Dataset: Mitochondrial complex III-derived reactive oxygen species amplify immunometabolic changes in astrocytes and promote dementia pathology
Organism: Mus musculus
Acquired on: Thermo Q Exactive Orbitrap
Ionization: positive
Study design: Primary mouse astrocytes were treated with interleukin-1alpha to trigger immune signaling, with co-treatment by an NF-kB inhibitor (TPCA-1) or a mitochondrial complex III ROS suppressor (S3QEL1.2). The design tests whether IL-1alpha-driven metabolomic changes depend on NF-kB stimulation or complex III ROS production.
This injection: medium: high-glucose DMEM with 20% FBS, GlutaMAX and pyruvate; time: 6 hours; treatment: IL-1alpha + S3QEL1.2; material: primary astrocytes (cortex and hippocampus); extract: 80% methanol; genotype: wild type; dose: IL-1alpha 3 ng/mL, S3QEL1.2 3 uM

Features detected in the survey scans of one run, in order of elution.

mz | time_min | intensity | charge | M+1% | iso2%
152.056 | 15.43 | 3.1e4 | - | - | -
545.963 | 15.45 | 5.2e4 | - | - | -
207.081 | 15.45 | 2.9e4 | - | - | -
264.053 | 15.48 | 4.5e4 | - | - | -
362.984 | 15.50 | 6.8e4 | - | - | -
347.142 | 15.50 | 5.8e4 | - | - | -
247.003 | 15.50 | 2.7e4 | - | - | -
358.029 | 15.52 | 9.0e4 | - | - | -
325.160 | 15.54 | 2.9e5 | 1 | 16 | -
341.003 | 15.54 | 1.8e5 | 1 | 9 | -
105.074 | 15.56 | 5.1e4 | - | - | -
147.104 | 15.58 | 1.5e5 | - | - | -
189.134 | 15.61 | 9.4e4 | - | - | -
714.641 | 15.61 | 4.3e4 | - | - | -
465.001 | 15.61 | 3.7e4 | - | - | -
174.123 | 15.61 | 3.2e4 | - | - | -
109.076 | 15.61 | 2.7e4 | - | - | -
147.105 | 15.63 | 3.0e5 | - | - | -
670.102 | 15.63 | 7.8e4 | - | - | -
130.080 | 15.63 | 5.2e4 | - | - | -
603.023 | 15.65 | 8.9e4 | - | - | -
130.080 | 15.65 | 6.8e4 | - | - | -
446.997 | 15.65 | 4.5e4 | - | - | -
692.073 | 15.65 | 4.0e4 | - | - | -
461.023 | 15.65 | 3.7e4 | - | - | -
487.108 | 15.65 | 3.2e4 | - | - | -
901.927 | 15.67 | 4.8e4 | - | - | -
150.055 | 15.67 | 3.2e4 | - | - | -
153.102 | 15.69 | 2.9e4 | - | - | -
72.081 | 15.71 | 1.4e5 | - | - | -
158.165 | 15.71 | 8.3e4 | - | - | -
118.082 | 15.71 | 4.8e4 | - | - | -
405.009 | 15.73 | 3.2e5 | 1 | 11 | -
513.129 | 15.73 | 1.0e5 | - | - | -
873.251 | 15.73 | 8.5e4 | - | - | -
581.040 | 15.73 | 8.2e4 | - | - | -
826.850 | 15.73 | 5.9e4 | - | - | -
399.144 | 15.73 | 4.5e4 | - | - | -
631.111 | 15.73 | 3.1e4 | - | - | -
360.196 | 15.73 | 3.1e4 | - | - | -
779.608 | 15.73 | 3.1e4 | - | - | -
89.107 | 15.75 | 2.6e5 | - | - | -
107.070 | 15.75 | 2.3e5 | - | - | -
625.004 | 15.75 | 4.3e4 | - | - | -
309.221 | 15.75 | 4.1e4 | - | - | -
154.086 | 15.75 | 3.5e4 | - | - | -
431.011 | 15.75 | 3.3e4 | - | - | -
174.112 | 15.75 | 3.1e4 | - | - | -
771.107 | 15.75 | 2.8e4 | - | - | -
156.138 | 15.75 | 2.7e4 | - | - | -
293.218 | 15.77 | 4.0e5 | 1 | 14 | -
727.145 | 15.77 | 3.6e5 | 1 | 24 | 8
422.035 | 15.77 | 1.8e5 | - | - | -
749.128 | 15.77 | 1.6e5 | - | - | -
112.076 | 15.77 | 7.7e4 | - | - | -
511.155 | 15.77 | 7.5e4 | - | - | -
136.076 | 15.77 | 5.7e4 | - | - | -
901.837 | 15.77 | 4.1e4 | - | - | -
202.122 | 15.77 | 3.8e4 | - | - | -
413.177 | 15.77 | 3.8e4 | - | - | -
152.082 | 15.77 | 3.5e4 | - | - | -
561.257 | 15.77 | 3.3e4 | - | - | -
902.109 | 15.77 | 3.1e4 | - | - | -
225.090 | 15.77 | 3.0e4 | - | - | -
249.102 | 15.77 | 2.9e4 | - | - | -
110.071 | 15.77 | 2.9e4 | - | - | -
101.107 | 15.79 | 7.4e4 | - | - | -
102.091 | 15.79 | 7.4e4 | - | - | -
435.146 | 15.79 | 6.7e4 | - | - | -
535.111 | 15.79 | 4.5e4 | - | - | -
149.023 | 15.79 | 4.5e4 | - | - | -
203.183 | 15.79 | 4.4e4 | - | - | -
533.121 | 15.79 | 4.1e4 | - | - | -
571.120 | 15.79 | 3.3e4 | - | - | -
413.071 | 15.79 | 2.8e4 | - | - | -
191.076 | 15.82 | 4.0e5 | - | - | -
308.217 | 15.82 | 2.6e5 | - | - | -
289.053 | 15.82 | 2.6e5 | 1 | 8 | -
147.120 | 15.82 | 2.1e5 | - | - | -
315.187 | 15.82 | 1.2e5 | - | - | -
365.035 | 15.82 | 1.2e5 | - | - | -
826.767 | 15.82 | 6.1e4 | - | - | -
511.139 | 15.82 | 6.1e4 | - | - | -
340.189 | 15.82 | 5.8e4 | - | - | -
131.083 | 15.82 | 5.5e4 | - | - | -
74.023 | 15.82 | 4.8e4 | - | - | -
345.048 | 15.82 | 4.5e4 | - | - | -
130.093 | 15.82 | 4.4e4 | - | - | -
315.199 | 15.82 | 4.2e4 | - | - | -
714.726 | 15.82 | 4.1e4 | - | - | -
583.240 | 15.82 | 3.4e4 | - | - | -
136.021 | 15.82 | 3.2e4 | - | - | -
413.164 | 15.84 | 2.0e5 | 1 | 20 | -
147.122 | 15.84 | 1.2e5 | - | - | -
130.090 | 15.84 | 1.2e5 | - | - | -
147.126 | 15.84 | 9.1e4 | - | - | -
147.098 | 15.84 | 9.0e4 | - | - | -
147.101 | 15.84 | 8.7e4 | - | - | -
750.131 | 15.84 | 8.2e4 | - | - | -
275.207 | 15.84 | 7.2e4 | - | - | -
